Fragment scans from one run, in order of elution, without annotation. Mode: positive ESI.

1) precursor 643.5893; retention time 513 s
121.012,0.36 122.013,0.05 123.011,0.03 137.008,0.48 138.007,0.07 139.005,0.03 139.023,0.03 153.002,0.50 154.003,0.06 155.018,0.29 156.019,0.04 156.997,0.02 157.016,0.02 171.013,1.00 172.014,0.12 173.010,0.06 189.023,0.03 373.293,0.09 374.294,0.02 389.288,0.02 391.303,0.83 392.306,0.28 393.303,0.09 407.298,0.05 625.574,0.04 626.573,0.02 641.434,0.04 643.583,0.48

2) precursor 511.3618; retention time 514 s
97.103,0.01 137.008,0.01 171.012,0.03 207.101,0.02 212.144,0.03 221.150,0.05 224.136,0.02 233.142,0.02 240.948,0.01 242.142,0.03 251.153,0.01 254.282,0.02 284.330,0.02 350.274,0.02 350.777,0.01 352.795,0.01 359.278,0.07 359.779,0.02 368.286,0.13 368.787,0.03 393.295,0.03 405.269,0.01 508.433,0.02 508.579,0.40 509.257,0.03 509.343,0.05 509.582,0.21 511.357,1.00

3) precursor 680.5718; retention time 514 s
171.013,0.02 212.144,0.01 221.149,0.02 242.145,0.02 341.269,0.01 348.322,0.04 349.267,0.02 350.275,0.06 350.775,0.02 351.276,0.01 353.283,1.00 354.285,0.16 355.281,0.02 359.280,0.18 359.781,0.11 360.281,0.04 360.782,0.01 368.284,0.26 368.786,0.15 369.285,0.05 369.786,0.02 377.289,0.02 391.304,0.02 515.418,0.02 515.922,0.01 643.581,0.01

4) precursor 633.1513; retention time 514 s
149.129,0.01 171.015,0.02 173.131,0.01 217.123,0.01 223.062,0.03 233.114,0.01 267.118,0.01 285.016,0.02 287.006,0.02 299.058,0.01 301.063,0.01 305.244,0.11 306.241,0.02 306.281,0.01 355.068,0.02 357.066,0.06 358.065,0.02 373.090,0.02 573.427,0.01 575.372,0.01 613.481,0.01 629.447,0.01 630.390,0.02 630.452,0.03 631.364,0.06 631.402,0.05 631.462,0.11 633.146,1.00

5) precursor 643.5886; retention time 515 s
118.997,0.02 121.013,0.39 122.012,0.05 123.010,0.03 137.008,0.46 138.007,0.07 139.004,0.03 139.022,0.05 153.002,0.53 154.002,0.06 155.018,0.30 156.017,0.03 157.015,0.02 171.013,1.00 172.014,0.11 173.010,0.06 189.022,0.02 373.292,0.07 374.298,0.02 389.289,0.03 391.303,0.76 392.305,0.25 393.304,0.08 407.298,0.06 625.573,0.03 641.380,0.06 641.470,0.03 643.583,0.41

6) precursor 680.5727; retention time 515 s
137.008,0.01 171.013,0.02 221.150,0.02 242.147,0.01 348.322,0.04 349.269,0.03 350.274,0.07 350.775,0.02 351.277,0.01 353.283,1.00 354.285,0.18 355.282,0.02 359.279,0.16 359.781,0.09 360.281,0.03 368.284,0.25 368.786,0.14 369.284,0.05 369.786,0.02 377.293,0.01 391.304,0.02 515.418,0.01 515.923,0.01 643.579,0.02 677.464,0.01

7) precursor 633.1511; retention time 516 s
173.133,0.01 217.120,0.01 223.060,0.02 224.064,0.01 225.059,0.02 281.103,0.02 285.003,0.01 286.005,0.01 301.065,0.02 305.245,0.06 306.275,0.03 353.280,0.01 355.069,0.01 356.064,0.02 357.066,0.04 358.067,0.02 359.022,0.02 361.022,0.01 368.283,0.01 373.094,0.02 429.086,0.01 573.449,0.01 630.363,0.01 630.444,0.02 630.585,0.01 631.369,0.04 631.447,0.08 633.146,1.00

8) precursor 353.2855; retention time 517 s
61.012,0.48 75.026,0.71 77.005,0.39 79.020,0.17 83.084,0.12 85.048,0.24 89.041,0.15 93.035,0.42 95.016,0.16 97.046,0.36 97.100,0.12 99.062,1.00 100.066,0.12 101.041,0.26 103.056,0.17 111.061,0.12 112.063,0.11 113.077,0.70 115.057,0.17 117.072,0.89 127.093,0.17 131.089,0.68 135.083,0.13 147.083,0.24 149.097,0.11 295.277,0.22 313.290,0.13 351.174,0.11

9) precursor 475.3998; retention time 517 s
118.997,0.04 121.013,0.31 122.013,0.08 123.009,0.04 137.008,0.46 138.008,0.06 139.003,0.04 139.022,0.06 153.002,0.49 154.004,0.10 155.019,0.35 156.020,0.03 171.013,1.00 172.013,0.18 173.010,0.09 205.106,0.07 221.101,0.09 223.117,0.14 239.112,0.15 240.115,0.04 327.174,0.04 391.301,0.11 392.303,0.04 417.208,0.04 447.214,0.05 473.316,0.04 473.359,0.09 473.389,0.17

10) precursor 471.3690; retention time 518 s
118.997,0.06 121.013,0.16 123.041,0.03 137.008,0.39 138.007,0.05 139.006,0.03 153.003,0.49 154.003,0.06 155.018,0.24 156.017,0.03 157.015,0.03 171.013,1.00 172.012,0.08 173.012,0.05 175.059,0.03 203.090,0.04 215.051,0.03 221.101,0.06 223.117,0.08 239.111,0.14 240.113,0.04 389.282,0.05 391.300,0.03 453.352,0.04 468.509,0.03 469.311,0.07 469.361,0.08 471.364,0.14

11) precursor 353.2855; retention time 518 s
61.013,0.52 75.026,0.69 77.006,0.56 83.086,0.20 85.047,0.38 93.036,0.29 95.016,0.38 95.087,0.15 97.047,0.28 99.062,1.00 101.041,0.60 103.056,0.19 107.050,0.16 111.061,0.25 111.117,0.14 113.077,0.75 115.057,0.20 117.071,0.88 127.094,0.27 129.072,0.20 131.087,0.49 135.085,0.21 141.108,0.20 145.105,0.25 147.081,0.33 295.282,0.19 313.288,0.57 331.299,0.19

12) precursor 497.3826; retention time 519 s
121.012,0.07 137.008,0.11 137.058,0.02 138.008,0.02 139.006,0.02 153.002,0.13 155.021,0.05 171.013,0.22 172.013,0.02 173.009,0.03 209.077,0.02 221.108,0.03 223.117,0.05 239.112,0.04 240.267,0.05 268.299,0.07 296.327,0.03 333.155,0.02 391.307,0.03 475.394,0.03 494.262,0.02 494.563,0.18 495.250,0.04 495.291,0.13 495.367,0.04 495.527,0.02 495.567,0.08 497.378,1.00

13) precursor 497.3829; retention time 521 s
121.012,0.09 137.007,0.12 153.003,0.11 154.001,0.02 155.019,0.07 157.017,0.02 171.013,0.26 172.011,0.03 205.106,0.02 223.116,0.04 225.116,0.02 239.110,0.03 240.263,0.02 268.299,0.13 296.329,0.04 325.158,0.02 391.305,0.05 469.314,0.02 475.400,0.04 478.530,0.02 479.252,0.02 494.268,0.05 494.348,0.02 494.562,0.20 495.289,0.24 495.356,0.04 495.570,0.11 497.378,1.00

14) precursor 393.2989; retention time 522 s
149.022,0.03 191.146,0.02 194.131,0.01 203.137,0.02 212.144,0.04 215.129,0.02 221.030,0.02 221.148,0.07 224.135,0.02 233.140,0.05 242.144,0.05 281.171,0.11 282.173,0.02 310.309,0.09 311.312,0.03 341.269,0.02 345.154,0.02 350.273,0.04 350.340,0.02 350.776,0.02 359.278,0.05 359.781,0.05 368.285,0.08 368.783,0.06 369.283,0.03 378.332,0.04 391.208,0.06 393.296,1.00

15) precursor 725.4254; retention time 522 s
167.068,0.10 183.062,0.16 197.078,0.10 211.093,0.28 214.132,0.17 272.136,0.18 285.144,0.16 286.152,0.28 287.124,0.15 316.163,0.31 329.171,0.39 331.150,0.18 345.165,0.20 373.197,0.49 374.199,0.11 393.297,0.15 404.179,0.11 431.202,0.12 432.207,0.08 445.216,0.10 446.224,1.00 447.230,0.26 566.281,0.11 608.328,0.99 609.331,0.39 625.329,0.19 723.496,0.13 725.419,0.27

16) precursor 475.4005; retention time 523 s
118.997,0.04 121.013,0.39 122.013,0.05 137.008,0.55 138.007,0.14 153.002,0.51 154.004,0.09 155.018,0.41 156.017,0.06 157.014,0.06 171.013,1.00 172.014,0.15 173.010,0.12 205.107,0.05 221.102,0.05 223.116,0.14 224.119,0.05 239.112,0.14 240.113,0.05 327.175,0.05 391.302,0.13 392.307,0.05 393.301,0.04 447.217,0.04 472.368,0.04 473.303,0.06 473.389,0.10 475.399,0.18

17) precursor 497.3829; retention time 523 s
121.012,0.09 122.014,0.02 123.008,0.02 123.041,0.02 137.008,0.13 139.011,0.02 153.003,0.12 155.018,0.06 171.013,0.20 172.012,0.03 205.104,0.02 221.101,0.02 223.115,0.05 239.116,0.03 240.266,0.03 268.300,0.09 269.302,0.02 296.329,0.04 338.340,0.02 391.301,0.03 393.305,0.02 478.529,0.02 494.563,0.14 494.766,0.03 495.286,0.17 495.529,0.03 495.568,0.09 497.379,1.00

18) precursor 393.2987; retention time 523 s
140.071,0.01 149.023,0.03 203.020,0.02 203.137,0.03 212.145,0.04 215.127,0.02 221.148,0.05 224.137,0.02 233.139,0.05 242.144,0.07 243.142,0.01 251.148,0.02 281.169,0.11 310.313,0.05 311.311,0.02 350.277,0.02 350.775,0.03 352.325,0.01 353.281,0.01 359.282,0.03 359.782,0.04 368.283,0.06 368.789,0.05 369.283,0.02 390.335,0.01 391.206,0.08 391.328,0.03 393.295,1.00

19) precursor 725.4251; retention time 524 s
183.062,0.14 197.077,0.11 211.093,0.29 214.132,0.19 272.136,0.20 286.153,0.22 287.124,0.16 316.162,0.25 329.171,0.42 330.174,0.10 331.149,0.17 345.164,0.19 373.197,0.46 374.202,0.13 389.191,0.13 393.296,0.30 394.299,0.12 431.203,0.15 432.208,0.14 446.225,0.83 447.229,0.27 566.281,0.10 608.328,1.00 609.333,0.40 610.335,0.10 625.327,0.19 723.495,0.36 725.421,0.28

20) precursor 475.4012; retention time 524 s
121.013,0.33 122.013,0.06 137.007,0.39 138.009,0.06 139.004,0.07 139.023,0.04 153.003,0.53 154.003,0.10 155.018,0.32 156.017,0.04 157.000,0.03 171.013,1.00 172.013,0.15 173.010,0.11 189.022,0.03 205.106,0.07 221.102,0.07 223.118,0.11 224.118,0.03 239.111,0.13 240.113,0.06 391.303,0.12 417.207,0.03 472.371,0.04 473.297,0.04 473.355,0.07 473.395,0.10 475.401,0.18

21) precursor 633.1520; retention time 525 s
167.055,0.01 223.065,0.02 224.063,0.01 225.062,0.02 285.007,0.01 286.009,0.01 287.003,0.01 298.309,0.13 299.068,0.01 299.314,0.03 300.065,0.01 301.061,0.01 305.249,0.01 306.273,0.02 320.291,0.01 339.188,0.01 355.067,0.03 356.071,0.01 357.065,0.04 358.065,0.01 359.073,0.01 361.023,0.01 373.096,0.01 630.394,0.01 630.449,0.02 631.368,0.03 631.453,0.03 633.145,1.00

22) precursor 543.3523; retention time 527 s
171.012,0.10 174.012,0.12 188.029,0.27 202.045,0.10 215.052,0.12 229.067,0.06 243.082,0.08 249.155,0.15 271.114,0.06 272.126,0.06 287.108,1.00 288.113,0.15 299.107,0.06 301.122,0.14 310.311,0.13 315.144,0.08 317.118,0.20 318.119,0.09 343.132,0.09 345.152,0.06 357.152,0.10 455.294,0.87 456.297,0.25 457.297,0.13 540.392,0.12 541.334,0.24 541.369,0.18 543.346,0.18

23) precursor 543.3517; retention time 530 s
171.013,0.08 174.012,0.18 188.028,0.23 201.036,0.11 202.045,0.10 215.052,0.17 216.056,0.11 229.066,0.08 243.083,0.08 249.155,0.15 287.109,1.00 288.110,0.29 289.105,0.12 299.108,0.11 301.124,0.15 315.141,0.13 317.118,0.17 331.299,0.07 343.135,0.12 357.149,0.14 359.130,0.09 455.295,0.93 456.296,0.29 457.297,0.15 541.266,0.07 541.330,0.40 541.414,0.20 543.344,0.27

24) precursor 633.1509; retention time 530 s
223.061,0.02 225.059,0.01 285.013,0.01 286.006,0.01 287.003,0.01 298.308,0.07 299.058,0.01 299.313,0.01 300.061,0.01 301.056,0.01 320.293,0.01 339.189,0.01 355.067,0.03 356.068,0.02 357.065,0.04 358.069,0.01 359.024,0.01 359.064,0.01 361.025,0.01 373.097,0.01 571.334,0.01 602.356,0.01 630.387,0.01 630.450,0.01 631.360,0.04 631.439,0.02 631.485,0.02 633.144,1.00

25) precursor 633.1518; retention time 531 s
223.061,0.02 224.063,0.01 225.046,0.01 285.009,0.01 287.002,0.01 298.309,0.07 299.061,0.01 299.313,0.01 301.062,0.01 302.057,0.01 305.247,0.01 320.294,0.01 339.178,0.01 343.012,0.01 355.067,0.03 356.068,0.01 357.065,0.05 358.068,0.01 359.063,0.01 361.019,0.01 431.085,0.01 630.358,0.01 630.397,0.01 630.484,0.01 631.363,0.06 631.452,0.02 631.491,0.03 633.145,1.00

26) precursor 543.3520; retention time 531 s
155.018,0.06 171.013,0.07 174.013,0.11 188.029,0.18 202.044,0.13 215.053,0.10 216.056,0.08 229.069,0.08 249.153,0.07 287.108,1.00 288.109,0.16 289.105,0.06 299.109,0.07 301.122,0.12 315.140,0.16 317.116,0.10 331.299,0.08 343.134,0.08 357.150,0.09 368.284,0.06 455.294,0.59 456.298,0.25 457.296,0.13 511.318,0.06 525.337,0.06 540.398,0.06 541.329,0.27 543.352,0.23

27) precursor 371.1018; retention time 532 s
73.047,0.21 83.048,0.09 101.060,0.66 111.044,0.45 113.077,0.11 117.072,0.09 129.054,0.64 130.056,0.10 131.089,0.14 147.065,0.12 221.150,0.16 242.141,0.14 266.997,0.40 268.976,0.30 281.050,0.11 283.030,0.14 285.008,1.00 286.007,0.20 299.059,0.36 300.059,0.14 301.058,0.08 303.017,0.15 313.285,0.08 324.324,0.31 331.304,0.14 355.066,0.08 359.278,0.14 368.425,0.08

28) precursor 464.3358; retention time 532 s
109.101,0.02 123.040,0.03 128.069,0.04 137.019,0.03 223.061,0.02 225.041,0.03 228.998,0.03 275.184,0.02 284.189,0.05 299.059,0.02 324.324,0.32 325.322,0.04 350.303,0.03 352.318,0.71 353.321,0.11 354.322,0.03 359.204,0.02 374.300,0.09 375.313,0.02 392.309,0.24 393.312,0.07 461.317,0.03 461.359,0.03 461.390,0.04 462.333,0.04 462.353,0.04 462.391,0.03 464.330,1.00

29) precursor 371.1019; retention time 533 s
61.011,0.10 73.046,0.31 99.062,0.10 101.041,0.11 101.059,0.66 111.044,0.42 113.077,0.11 117.070,0.10 129.054,0.60 131.089,0.19 147.065,0.12 242.143,0.10 266.998,0.43 267.996,0.13 268.978,0.32 281.048,0.16 285.009,1.00 286.006,0.31 287.003,0.10 298.309,0.10 299.060,0.52 300.063,0.11 303.014,0.09 313.291,0.14 324.321,0.27 331.298,0.15 368.284,0.19 368.421,0.16

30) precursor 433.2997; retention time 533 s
164.984,0.34 179.000,0.88 180.000,0.14 180.979,0.48 182.992,0.15 194.995,0.62 195.997,0.13 196.975,0.23 197.009,0.81 198.010,0.24 198.991,0.36 210.989,0.35 213.004,0.97 214.007,0.17 214.985,0.58 217.000,0.15 229.001,1.00 230.000,0.27 231.000,0.13 232.993,0.25 247.011,0.45 249.080,0.10 267.088,0.27 268.090,0.08 281.103,0.12 283.082,0.13 393.294,0.20 433.294,0.43

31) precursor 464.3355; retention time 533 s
137.021,0.04 165.086,0.04 171.014,0.04 174.995,0.03 195.098,0.05 225.043,0.07 233.143,0.03 242.150,0.03 266.181,0.06 275.185,0.05 284.188,0.05 284.690,0.05 299.061,0.05 324.324,0.40 325.326,0.07 338.332,0.04 352.319,0.64 353.319,0.20 374.301,0.12 376.318,0.04 392.307,0.25 393.315,0.09 407.305,0.03 461.357,0.07 461.392,0.06 462.295,0.04 462.353,0.07 464.331,1.00

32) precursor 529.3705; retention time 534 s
171.013,0.07 174.013,0.06 188.029,0.10 189.028,0.04 201.039,0.04 202.043,0.08 215.052,0.05 228.999,0.05 247.015,0.04 258.104,0.04 271.111,0.04 287.108,0.23 288.110,0.04 299.145,0.04 328.182,0.04 343.170,0.06 371.201,0.05 385.214,0.05 399.237,0.06 455.297,0.14 456.301,0.06 473.394,0.06 508.417,0.10 509.339,0.05 509.416,0.05 526.338,0.13 526.424,0.12 527.352,1.00

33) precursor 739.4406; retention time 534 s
183.062,0.14 197.077,0.09 211.093,0.28 214.132,0.20 272.136,0.19 285.144,0.14 286.151,0.24 287.124,0.15 316.163,0.32 329.170,0.41 330.175,0.08 331.150,0.17 345.166,0.21 373.196,0.46 374.200,0.10 404.177,0.13 431.201,0.11 432.207,0.09 446.225,1.00 447.228,0.26 566.283,0.11 593.306,0.08 608.328,1.00 609.331,0.40 625.330,0.18 626.334,0.08 737.437,0.38 739.439,0.36

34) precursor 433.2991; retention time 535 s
164.984,0.27 179.000,0.61 179.999,0.18 180.980,0.38 182.995,0.09 194.995,0.69 195.994,0.08 196.976,0.19 197.010,0.72 198.013,0.12 198.991,0.44 199.991,0.09 210.988,0.37 213.005,0.88 214.007,0.09 214.984,0.51 217.002,0.14 229.001,1.00 230.001,0.22 231.005,0.16 232.995,0.19 247.010,0.40 248.011,0.08 249.077,0.12 267.087,0.33 281.105,0.14 283.084,0.14 393.295,0.17

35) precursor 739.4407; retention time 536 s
167.067,0.09 183.062,0.15 197.078,0.11 211.093,0.32 214.131,0.23 272.137,0.21 285.144,0.18 286.151,0.24 287.123,0.16 316.162,0.35 329.171,0.46 330.173,0.10 331.149,0.20 345.165,0.22 373.197,0.51 374.199,0.11 404.178,0.13 431.202,0.12 432.207,0.11 445.217,0.10 446.225,0.95 447.227,0.28 566.280,0.11 608.328,1.00 609.331,0.38 625.330,0.18 737.438,0.36 739.438,0.40

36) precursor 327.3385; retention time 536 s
74.060,0.04 77.004,0.03 95.015,0.05 95.085,0.02 102.089,0.02 109.099,0.01 131.001,0.02 169.029,0.01 171.015,0.02 186.220,0.02 207.030,0.02 225.042,0.03 244.003,0.02 248.987,0.02 255.116,0.02 256.264,0.06 257.267,0.03 271.175,0.01 279.017,0.01 283.318,0.02 284.330,0.45 285.334,0.12 291.035,0.01 325.162,0.02 325.198,0.02 325.328,0.22 327.336,1.00

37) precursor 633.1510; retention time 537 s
223.063,0.02 224.065,0.01 225.054,0.01 227.043,0.01 281.050,0.01 283.048,0.01 285.008,0.01 286.006,0.01 287.006,0.01 299.060,0.02 300.062,0.01 301.057,0.02 343.017,0.01 355.066,0.03 356.069,0.02 357.064,0.05 358.066,0.01 359.027,0.01 360.027,0.01 361.024,0.01 373.095,0.01 630.445,0.01 631.359,0.01 631.450,0.01 633.145,1.00

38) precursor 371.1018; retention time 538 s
73.047,0.22 77.005,0.06 91.056,0.09 101.060,0.14 111.043,0.11 117.071,0.06 129.054,0.10 149.044,0.08 167.055,0.09 169.034,0.05 225.041,0.07 266.997,0.36 267.995,0.10 268.977,0.19 269.976,0.06 281.050,0.13 283.031,0.09 285.009,1.00 286.007,0.20 287.004,0.09 299.059,0.33 300.058,0.07 301.055,0.06 303.017,0.12 313.289,0.06 324.324,0.08 331.300,0.06 355.068,0.08

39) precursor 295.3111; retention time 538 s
71.061,0.03 71.086,0.03 74.059,0.04 85.101,0.05 121.101,0.01 179.068,0.02 186.221,0.01 200.149,0.01 225.043,0.02 239.087,0.01 248.987,0.02 254.283,0.02 256.298,0.06 265.023,0.03 266.997,0.03 268.000,0.01 281.050,0.02 283.028,0.03 293.170,0.02 295.309,1.00

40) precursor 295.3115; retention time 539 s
71.061,0.05 71.086,0.03 72.065,0.01 74.060,0.02 85.100,0.02 93.068,0.01 107.082,0.01 123.079,0.02 141.958,0.01 145.102,0.01 158.192,0.02 225.041,0.02 228.997,0.01 229.101,0.01 237.109,0.01 242.148,0.01 254.287,0.01 256.298,0.02 265.015,0.01 266.993,0.02 281.048,0.02 283.027,0.02 295.309,1.00

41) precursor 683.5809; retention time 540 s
121.013,0.02 137.007,0.02 153.003,0.03 155.016,0.01 171.013,0.06 221.149,0.03 242.143,0.01 350.274,0.04 350.776,0.02 353.283,1.00 354.285,0.25 355.283,0.05 359.279,0.14 359.781,0.06 360.280,0.03 368.284,0.20 368.785,0.11 369.287,0.06 369.787,0.01 391.302,0.06 392.306,0.02 407.298,0.03 515.419,0.01 643.582,0.04 644.583,0.02 680.547,0.01 681.408,0.08 681.552,0.02

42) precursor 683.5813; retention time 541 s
121.012,0.03 137.008,0.04 153.002,0.06 155.019,0.04 171.013,0.10 212.143,0.03 221.148,0.05 242.144,0.03 350.274,0.08 350.773,0.05 351.277,0.02 353.282,1.00 354.285,0.26 355.285,0.06 359.279,0.23 359.780,0.15 360.279,0.05 368.284,0.35 368.786,0.19 369.285,0.09 369.785,0.03 391.304,0.10 407.298,0.09 643.583,0.08 644.587,0.03 680.545,0.04 681.407,0.08 681.553,0.06

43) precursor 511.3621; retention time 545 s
93.071,0.01 97.064,0.01 123.041,0.01 137.058,0.01 155.017,0.01 171.012,0.03 193.082,0.01 209.076,0.01 268.294,0.01 270.992,0.01 282.276,0.01 283.279,0.01 359.276,0.01 368.279,0.01 393.294,0.01 394.362,0.02 436.311,0.01 438.356,0.01 493.523,0.01 508.266,0.01 508.327,0.01 508.577,0.38 509.236,0.02 509.280,0.02 509.344,0.03 509.377,0.03 509.583,0.18 511.357,1.00

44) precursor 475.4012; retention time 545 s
118.997,0.04 121.013,0.33 122.013,0.04 137.008,0.52 138.008,0.08 139.004,0.05 139.022,0.05 153.002,0.53 154.003,0.09 155.018,0.39 156.018,0.06 157.016,0.04 171.013,1.00 172.012,0.19 173.011,0.10 205.108,0.04 221.103,0.04 223.116,0.17 224.119,0.04 239.112,0.11 240.111,0.04 327.175,0.05 391.304,0.09 392.307,0.04 417.207,0.03 473.346,0.05 473.393,0.16 475.399,0.13

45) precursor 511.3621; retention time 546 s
97.064,0.07 109.101,0.01 111.042,0.02 123.041,0.02 124.073,0.02 125.059,0.05 137.006,0.02 139.038,0.12 171.013,0.02 256.296,0.02 268.298,0.01 270.314,0.05 282.313,0.02 284.330,0.02 359.284,0.02 368.283,0.01 393.295,0.05 394.308,0.02 394.365,0.09 395.366,0.04 438.356,0.05 439.360,0.02 508.241,0.02 508.578,0.56 509.248,0.03 509.350,0.05 509.583,0.28 511.356,1.00

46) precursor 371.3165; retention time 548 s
71.086,0.04 83.049,0.13 84.052,0.01 101.059,1.00 102.063,0.06 111.043,0.76 112.047,0.06 129.053,0.97 130.057,0.07 147.064,0.14 203.022,0.01 221.032,0.01

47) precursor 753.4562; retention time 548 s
183.062,0.11 197.078,0.10 211.092,0.28 214.132,0.19 272.136,0.18 285.144,0.13 286.151,0.24 287.125,0.12 316.162,0.35 329.170,0.45 331.150,0.18 345.166,0.21 373.196,0.46 374.199,0.12 393.294,0.09 404.178,0.14 431.202,0.11 432.208,0.08 446.224,1.00 447.228,0.33 566.280,0.11 593.306,0.08 608.327,0.99 609.331,0.41 610.331,0.10 625.332,0.22 626.333,0.10 753.447,0.25

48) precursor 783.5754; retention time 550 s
301.138,0.03 393.295,1.00 394.298,0.23 395.301,0.03 409.269,0.01 410.273,0.01 413.263,0.49 414.267,0.15 415.269,0.03

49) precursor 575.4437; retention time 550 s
71.083,0.05 171.012,0.06 185.011,0.21 203.022,0.33 204.026,0.05 221.033,0.29 287.165,0.04 297.137,0.14 315.143,0.20 331.071,0.17 333.156,0.72 334.159,0.09 334.220,0.05 390.789,0.05 393.297,0.06 443.191,0.62 444.195,0.13 447.184,0.04 461.206,0.06 515.431,0.05 555.316,1.00 556.318,0.41 557.322,0.07 572.444,0.06 572.493,0.06 573.377,0.07 573.436,0.14 573.484,0.16

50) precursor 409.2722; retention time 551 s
109.103,0.12 153.002,0.17 167.000,0.20 171.011,0.24 173.011,0.09 185.011,0.42 203.022,1.00 204.023,0.06 205.124,0.06 207.013,0.06 221.032,0.64 222.034,0.16 284.333,0.06 297.138,0.14 298.138,0.06 308.320,0.06 312.324,0.06 315.146,0.27 333.155,0.52 334.161,0.13 351.172,0.07 351.343,0.09 389.216,0.07 392.350,0.07 394.360,0.09 407.193,0.23

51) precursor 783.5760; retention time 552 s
189.014,0.01 281.171,0.01 301.138,0.05 302.145,0.01 393.295,1.00 394.298,0.24 395.300,0.04 413.263,0.53 414.267,0.14 415.271,0.03 417.365,0.01 462.220,0.02 624.326,0.03 625.326,0.01

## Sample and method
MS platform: maXis
Run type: blank
Keywords: mouse, enteric nervous system
Repository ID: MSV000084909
